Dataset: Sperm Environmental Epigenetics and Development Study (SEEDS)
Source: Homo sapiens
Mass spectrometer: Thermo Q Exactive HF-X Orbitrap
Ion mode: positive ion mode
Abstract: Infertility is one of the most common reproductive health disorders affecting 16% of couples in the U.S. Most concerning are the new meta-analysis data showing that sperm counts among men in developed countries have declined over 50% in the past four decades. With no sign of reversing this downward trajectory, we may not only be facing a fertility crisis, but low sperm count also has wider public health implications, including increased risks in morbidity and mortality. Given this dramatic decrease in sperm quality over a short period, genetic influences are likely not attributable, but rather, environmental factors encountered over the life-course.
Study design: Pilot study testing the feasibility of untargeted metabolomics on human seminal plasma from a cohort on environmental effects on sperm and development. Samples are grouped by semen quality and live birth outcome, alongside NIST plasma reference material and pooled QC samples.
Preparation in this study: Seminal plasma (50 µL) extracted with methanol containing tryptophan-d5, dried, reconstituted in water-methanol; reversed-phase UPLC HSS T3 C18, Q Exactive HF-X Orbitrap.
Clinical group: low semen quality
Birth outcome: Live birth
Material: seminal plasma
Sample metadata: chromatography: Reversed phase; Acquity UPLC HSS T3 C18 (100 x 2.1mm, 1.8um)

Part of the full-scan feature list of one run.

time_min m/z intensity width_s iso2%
2.78 102.128 1.1e6 45 -
2.81 448.157 1.4e6 4 -
2.81 217.050 1.1e6 7 -
2.83 406.959 9.4e6 4 -
2.83 407.210 7.2e6 4 -
2.83 263.168 6.6e6 9 -
2.83 366.680 2.2e6 8 -
2.83 147.077 8.2e5 9 -
2.85 310.140 1.1e7 6 -
2.85 238.147 5.3e6 4 -
2.85 230.139 4.5e6 6 -
2.85 260.149 3.5e6 4 -
2.85 204.123 1.7e6 9 -
2.85 174.991 9.1e5 9 -
2.88 144.066 1.3e7 6 -
2.88 178.086 9.7e6 6 -
2.88 104.964 5.0e6 70 -
2.88 115.039 4.4e6 4 -
2.88 87.044 4.4e6 6 -
2.88 129.055 3.9e6 4 -
2.88 166.048 3.2e6 6 -
2.88 191.972 1.7e6 250 -
2.88 101.060 1.7e6 7 -
2.88 98.060 8.4e5 35 -
2.90 99.044 2.0e6 14 -
2.90 139.037 1.7e6 4 -
2.90 284.147 1.1e6 6 -
2.90 133.050 8.7e5 7 -
2.93 120.081 7.9e6 6 -
2.95 128.046 4.8e6 6 -
2.95 95.049 2.1e6 6 -
2.95 106.050 1.3e6 6 -
2.97 279.095 8.8e6 6 -
3.00 378.188 6.7e6 4 -
3.00 378.389 6.7e6 4 -
3.00 295.780 5.1e6 6 -
3.00 473.235 4.7e6 4 -
3.00 629.642 4.4e6 4 -
3.00 435.185 4.0e6 6 -
3.00 378.175 2.9e6 6 -
3.00 443.167 2.7e6 6 -
3.00 301.104 2.0e6 6 -
3.02 118.123 1.7e7 7 -
3.02 152.057 3.8e6 6 -
3.02 332.182 1.1e6 6 -
3.02 99.042 9.8e5 76 -
3.05 309.098 2.5e6 6 -
3.05 101.060 2.4e6 6 -
3.05 161.012 2.2e6 75 -
3.05 143.034 1.5e6 15 -
3.05 141.053 1.4e6 6 -
3.07 137.046 1.4e7 6 -
3.07 308.134 2.5e6 11 45
3.07 328.139 1.9e6 6 -
3.07 240.085 1.6e6 9 -
3.07 142.086 1.2e6 6 -
3.07 148.061 8.7e5 75 -
3.10 185.663 6.2e6 9 -
3.10 181.074 3.3e6 4 -
3.10 181.987 3.2e6 66 -
3.10 370.318 2.0e6 8 -
3.10 161.019 1.7e6 6 -
3.12 472.484 1.8e7 6 -
3.12 472.734 1.8e7 6 -
3.12 378.188 1.7e7 6 -
3.12 378.389 1.7e7 6 -
3.12 134.997 1.1e7 45 -
3.12 378.589 8.1e6 8 -
3.12 473.235 3.8e6 6 -
3.12 378.790 3.1e6 6 -
3.12 629.643 2.2e6 5 -
3.12 83.022 1.9e6 46 -
3.12 426.197 1.2e6 9 -
3.15 116.986 1.9e7 34 -
3.15 204.123 6.6e6 6 -
3.15 158.118 2.1e6 6 -
3.17 174.149 8.8e6 6 -
3.17 398.398 7.2e6 5 -
3.17 191.074 4.8e6 5 -
3.17 498.498 4.1e6 5 -
3.17 663.325 2.6e6 5 -
3.17 115.076 1.7e6 8 -
3.17 250.080 1.7e6 6 -
3.17 250.076 1.2e6 6 -
3.20 104.107 2.0e7 15 -
3.23 217.050 2.5e6 6 -
3.25 140.068 4.7e6 57 -
3.25 103.054 3.8e6 7 -
3.27 164.985 2.1e7 51 -
3.27 437.715 3.9e6 7 -
3.32 288.203 1.8e6 4 -
3.32 310.176 1.5e6 10 -
3.34 95.049 9.9e6 7 -
3.34 262.165 7.0e6 8 -
3.34 310.140 1.5e6 9 -
3.37 167.084 1.7e7 4 -
3.37 247.129 1.2e7 4 -
3.37 109.065 9.1e6 9 -
3.37 105.070 7.3e6 4 -
3.37 121.065 7.1e6 8 -
3.37 79.054 6.8e6 4 -
3.37 102.046 5.7e6 5 -
3.37 150.063 3.7e6 5 -
3.37 96.053 1.9e6 5 -
3.38 167.056 2.1e7 5 -
3.38 210.050 1.5e7 5 -
3.38 189.072 1.2e7 5 -
3.38 93.070 1.2e7 5 -
3.38 94.041 8.8e6 5 -
3.38 135.081 7.6e6 5 -
3.38 119.073 7.1e6 5 -
3.38 118.065 4.6e6 5 -
3.38 108.053 3.5e6 5 -
3.38 250.039 2.9e6 5 -
3.38 148.076 2.6e6 5 -
3.38 266.011 2.6e6 5 -
3.38 141.052 1.3e6 5 -
3.40 167.084 6.5e6 4 -
3.43 163.977 1.8e7 8 -
3.43 223.064 1.5e7 114 -
3.43 120.981 6.2e6 16 -
3.43 98.984 2.6e6 42 -
3.43 139.037 2.1e6 7 -
3.43 124.037 1.4e6 9 -
3.43 175.989 1.2e6 111 -
3.43 130.963 1.1e6 297 -
3.43 90.977 9.4e5 58 -
3.43 131.118 9.2e5 107 -
3.45 132.958 1.8e7 35 -
3.45 132.102 1.4e7 24 -
3.45 150.969 1.4e7 17 -
3.45 134.118 9.0e6 21 -
3.45 204.123 4.5e6 6 -
3.45 149.003 1.6e6 289 -
3.45 120.066 1.4e6 24 -
3.45 158.118 1.4e6 6 -
3.45 106.050 1.0e6 154 -
3.45 119.019 9.4e5 82 -
3.45 99.044 9.2e5 102 -
3.45 174.992 8.7e5 53 -
3.48 125.023 8.6e5 9 -
3.50 246.145 8.5e6 5 -
3.50 185.042 1.0e6 18 -
3.53 84.960 1.0e7 20 -
3.53 100.076 9.1e6 6 -
3.53 122.058 5.2e6 4 -
3.53 202.655 4.0e6 6 -
3.53 181.987 3.3e6 58 -
3.53 129.055 2.2e6 6 -
3.53 115.039 1.9e6 7 -
3.53 404.302 1.5e6 6 -
3.53 127.074 8.1e5 10 -
3.55 163.977 1.9e7 100 -
3.55 118.123 1.8e7 19 -
3.55 132.958 1.7e7 10 -
3.55 134.997 1.3e7 17 -
3.55 149.012 1.1e7 17 -
3.55 159.013 5.3e6 115 -
3.55 564.912 4.2e6 6 -
3.55 423.936 3.1e6 6 -
3.55 424.186 2.6e6 12 -
3.58 328.139 6.2e6 13 -
3.58 140.068 4.4e6 7 -
3.58 310.128 2.4e6 12 -
3.58 244.079 1.6e6 6 -
3.58 292.118 9.2e5 5 -
3.60 575.624 1.6e7 5 -
3.60 432.722 4.4e6 5 -
3.60 504.247 3.0e6 5 -
3.60 441.457 1.5e6 5 -
3.63 483.219 7.5e6 6 -
3.63 483.469 4.5e6 6 -
3.63 643.623 2.7e6 6 -
3.63 502.571 9.1e5 6 -
3.63 377.180 8.8e5 4 -
3.63 472.483 8.3e5 6 -
3.65 181.064 6.7e6 4 -
3.65 311.127 3.6e6 4 -
3.65 278.160 2.6e6 10 -
3.65 333.109 2.6e6 4 -
3.65 260.149 1.5e6 10 -
3.65 122.097 1.4e6 24 -
3.67 122.058 8.7e6 10 -
3.67 298.129 1.3e6 7 -
3.69 132.958 1.5e7 18 -
3.69 134.997 1.3e7 5 -
3.69 173.029 1.2e7 28 -
3.69 149.012 1.2e7 8 -
3.69 139.073 4.1e6 14 -
3.69 83.022 1.8e6 8 -
3.69 517.492 1.3e6 11 -
3.72 483.219 2.3e7 4 -
3.72 155.032 9.8e6 5 -
3.72 483.720 5.2e6 7 -
3.72 127.050 4.4e6 5 -
3.72 133.050 2.1e6 5 -
3.72 115.039 1.0e6 13 -
3.74 254.136 1.6e7 5 -
3.74 233.152 1.3e7 4 -
3.74 144.102 1.3e7 5 -
3.74 231.932 6.2e6 8 -
3.74 169.097 3.3e6 7 -
3.74 275.168 1.7e6 7 -
3.74 71.049 1.2e6 7 -
3.76 394.188 5.0e6 5 -
3.76 655.975 4.7e6 5 -
3.76 393.987 4.0e6 4 -
3.76 422.700 3.8e6 5 -
3.76 584.598 2.4e6 4 -
3.76 195.063 2.1e6 10 -
3.76 461.228 1.1e6 5 -
3.79 422.200 1.7e7 4 -
3.79 136.076 7.4e6 5 -
3.79 182.081 6.6e6 5 -
3.79 123.044 4.6e6 5 -
3.79 165.055 3.5e6 7 -
3.79 333.106 2.2e6 5 -
3.81 205.089 1.5e7 4 -
3.81 250.076 8.9e6 6 -
3.81 263.092 6.5e6 6 -
3.81 281.014 5.3e6 4 -
3.81 111.011 4.5e6 4 -
3.81 149.027 4.3e6 4 -
3.81 192.077 3.8e6 4 -
3.81 159.047 3.7e6 6 -
3.81 125.027 3.3e6 4 -
3.81 192.073 2.7e6 4 -
3.81 133.032 2.7e6 6 -
3.81 163.042 2.2e6 4 -
3.81 265.041 2.0e6 4 -
3.81 193.070 1.8e6 4 -
3.81 280.006 1.7e6 4 -
3.81 265.050 1.1e6 6 -
3.81 173.063 1.1e6 4 -
3.81 95.016 9.1e5 4 -
3.83 317.694 3.2e6 4 -
3.83 154.050 2.0e6 6 -
3.86 139.073 4.1e6 32 -
3.86 470.726 4.1e6 6 -
3.86 125.071 8.4e5 19 -
3.88 149.012 1.5e7 9 -
3.88 134.997 1.3e7 16 -
3.88 120.981 4.2e6 30 -
3.91 298.129 3.7e6 6 -
3.91 141.052 3.0e6 6 -
3.91 121.084 2.7e6 6 -
3.91 162.991 2.6e6 334 -
3.91 280.118 1.6e6 6 -
3.91 143.034 1.4e6 31 -
3.91 278.160 1.4e6 10 -
3.91 101.060 1.1e6 9 -
3.91 260.149 1.1e6 12 -
3.93 532.926 1.7e6 6 -
3.95 155.068 1.7e6 7 -
3.95 326.674 8.3e5 6 -
3.98 545.761 2.9e6 8 -
3.98 268.118 1.1e6 7 -
3.98 250.107 9.2e5 6 -
4.00 355.516 2.0e7 6 -
4.00 83.022 2.0e6 28 -
4.00 171.063 1.5e6 6 -
4.06 244.079 1.1e6 20 -
4.06 226.069 8.2e5 25 -
4.08 439.739 3.8e6 5 -
4.08 741.863 3.0e6 6 -
4.08 213.098 1.0e6 11 -
4.11 438.986 2.1e7 6 -
4.11 439.237 1.8e7 6 -
4.11 494.911 1.2e7 6 -
4.11 268.215 7.7e6 6 -
4.11 584.980 3.3e6 6 -
4.11 535.422 3.0e6 5 -
4.11 317.694 2.6e6 5 -
4.13 431.484 4.1e6 6 -
4.13 431.735 4.0e6 5 -
4.13 332.414 2.2e6 7 -
4.13 424.232 2.0e6 5 -
4.13 442.883 1.9e6 7 -
4.13 477.242 1.8e6 5 -
4.13 235.080 1.5e6 12 -
4.13 332.665 1.3e6 7 -
4.16 133.035 1.7e6 51 -
4.18 279.134 1.1e7 7 -
4.18 488.238 2.5e6 7 -
4.20 407.956 1.2e7 7 -
4.20 408.207 9.8e6 4 -
4.20 140.068 4.3e6 12 -
4.20 471.894 1.6e6 4 -
4.23 149.012 1.8e7 9 -
4.23 134.997 1.3e7 24 -
4.23 102.970 6.0e6 36 -
4.23 249.076 3.5e6 6 -
4.23 161.012 2.1e6 9 -
4.25 269.222 4.4e6 7 -
4.25 517.746 4.3e6 5 -
4.25 518.247 1.2e6 9 -
4.28 443.885 1.3e7 9 -
4.28 157.084 8.5e6 9 -
4.28 467.861 7.3e6 4 -
4.28 439.885 5.1e6 7 -
4.30 622.115 1.3e6 12 -
4.33 476.223 1.2e7 6 -
4.33 361.410 1.1e7 6 -
4.33 714.333 5.0e6 6 -
4.33 229.113 4.8e6 4 -
4.33 477.242 4.8e6 6 -
4.33 462.892 4.2e6 7 -
4.33 483.534 4.0e6 10 -
4.33 365.654 3.9e6 7 -
4.33 487.896 2.2e6 6 -
4.33 194.118 1.7e6 10 -
4.33 518.262 1.2e6 7 -
4.33 342.861 8.4e5 7 -
4.35 609.807 2.1e7 4 -
4.35 481.544 1.6e7 6 -
4.35 522.913 8.7e6 7 -
4.35 486.533 8.0e6 6 -
4.35 361.661 6.7e6 7 -
4.35 517.244 5.3e6 6 -
4.35 217.105 4.8e6 7 -
4.35 482.249 2.5e6 6 -
4.35 642.664 1.7e6 6 -
4.35 621.914 1.3e6 14 -
4.35 552.294 9.8e5 7 -
4.37 400.500 8.3e6 4 -
4.37 463.572 4.9e6 4 -
4.37 481.999 2.5e6 6 -
4.37 391.547 2.3e6 7 -
4.40 350.178 2.5e6 5 -
4.40 84.381 1.2e6 7 -
4.42 149.012 1.9e7 14 -
4.42 520.999 6.3e6 4 -
4.44 565.264 4.0e6 6 -
4.44 565.013 3.4e6 6 -
4.44 753.016 9.8e5 7 -
4.44 621.713 9.4e5 24 -
4.47 160.076 1.3e6 7 -
4.51 679.296 1.9e7 4 -
4.51 463.845 1.8e7 4 -
4.51 463.509 6.7e6 4 -
4.51 687.279 6.3e6 4 -
4.51 695.766 2.5e6 6 -
4.54 398.970 1.3e7 8 -
4.54 477.238 7.0e6 8 -
4.54 749.332 2.7e6 4 -
4.54 385.256 1.0e6 11 -
4.56 364.188 9.3e6 6 -
4.56 545.779 4.3e6 6 -
4.56 169.097 8.7e5 6 -
4.58 157.084 2.1e7 7 -
4.58 523.734 4.5e6 7 -
4.58 161.012 1.7e6 10 -
4.58 219.054 1.5e6 4 -
4.61 454.191 1.3e7 4 -
4.61 86.096 8.8e6 8 -
4.61 548.997 6.3e6 6 -
4.61 124.039 4.6e6 6 -
4.61 129.055 2.8e6 4 -
4.61 171.063 9.9e5 4 -
4.63 229.160 1.7e6 18 -
4.63 153.052 9.7e5 26 -
4.65 149.012 2.3e7 14 -
4.65 173.029 1.7e7 69 -
4.65 568.936 5.1e6 4 -
4.65 229.161 2.1e6 12 -
4.65 622.718 1.1e6 6 -
4.65 229.163 1.1e6 10 -
4.68 165.055 2.9e6 6 -
4.68 595.540 2.3e6 8 -
4.68 622.919 1.1e6 6 -
4.70 549.246 1.5e7 6 -
4.70 548.996 1.0e7 5 -
4.70 497.512 5.8e6 5 -
4.70 230.152 2.1e6 13 -
4.70 155.068 1.2e6 6 -
4.70 115.075 1.1e6 8 -
4.73 251.137 1.3e7 15 -
4.73 127.039 3.0e6 16 -
4.73 167.032 1.4e6 9 -
4.73 229.146 1.1e6 8 -
4.78 188.071 1.3e7 4 -
4.78 187.094 4.3e6 6 -
4.78 555.793 1.4e6 6 -
4.81 497.906 1.1e6 8 -
4.83 118.123 1.8e7 79 -
4.86 415.230 1.5e6 6 -
4.86 497.759 8.9e5 6 -
4.88 199.058 2.2e6 4 -
4.88 288.181 1.5e6 6 -
4.88 159.065 1.1e6 6 -
4.88 269.222 8.9e5 15 -
4.90 161.012 2.3e6 18 -
4.90 498.234 1.7e6 13 -
4.90 268.214 1.3e6 28 -
4.90 181.084 1.2e6 42 -
4.93 85.028 3.9e6 5 -
4.93 209.079 1.0e6 9 -
4.96 802.914 7.4e6 4 -
4.96 643.134 6.2e6 4 -
4.96 187.097 5.5e6 6 -
